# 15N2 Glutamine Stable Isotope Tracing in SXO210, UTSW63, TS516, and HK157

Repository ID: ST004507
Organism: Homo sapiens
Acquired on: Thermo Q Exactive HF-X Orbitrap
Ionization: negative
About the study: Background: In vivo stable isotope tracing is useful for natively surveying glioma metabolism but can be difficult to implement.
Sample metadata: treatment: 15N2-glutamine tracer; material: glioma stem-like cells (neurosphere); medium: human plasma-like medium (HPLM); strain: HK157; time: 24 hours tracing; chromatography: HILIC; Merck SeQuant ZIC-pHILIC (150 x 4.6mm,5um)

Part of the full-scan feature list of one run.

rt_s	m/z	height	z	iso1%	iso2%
86	96.977	2.6e5	-	-	-
86	137.027	2.5e5	-	-	-
86	249.032	1.8e5	-	-	-
86	109.006	1.2e5	-	-	-
86	384.985	9.3e4	-	-	-
86	780.592	5.9e4	-	-	-
86	100.985	4.5e4	-	-	-
87	146.024	9.4e4	-	-	-
87	199.134	7.3e4	-	-	-
87	176.010	6.0e4	-	-	-
87	240.016	4.8e4	-	-	-
88	224.040	4.1e5	-	-	-
88	209.094	3.9e5	1	10	-
88	138.019	3.3e5	-	-	-
88	174.007	3.0e5	-	-	-
88	229.941	7.4e4	-	-	-
88	163.015	6.9e4	-	-	-
88	188.010	6.5e4	-	-	-
89	180.024	5.6e4	-	-	-
89	237.124	5.5e4	-	-	-
89	139.015	4.2e4	-	-	-
89	76.958	3.7e4	-	-	-
91	120.035	1.6e5	-	-	-
91	150.002	7.4e4	-	-	-
91	185.082	4.9e4	-	-	-
91	109.040	4.4e4	-	-	-
91	270.171	3.4e4	-	-	-
92	83.025	5.5e4	-	-	-
92	255.239	4.9e4	-	-	-
92	139.975	4.4e4	-	-	-
92	201.113	4.3e4	-	-	-
93	221.082	4.4e5	1	13	-
93	209.029	1.8e5	-	-	-
93	450.359	1.3e5	-	-	-
93	239.096	6.7e4	-	-	-
93	150.989	5.6e4	-	-	-
93	101.042	4.3e4	-	-	-
93	105.019	3.2e4	-	-	-
94	232.037	3.2e5	-	-	-
94	96.970	2.2e5	-	-	-
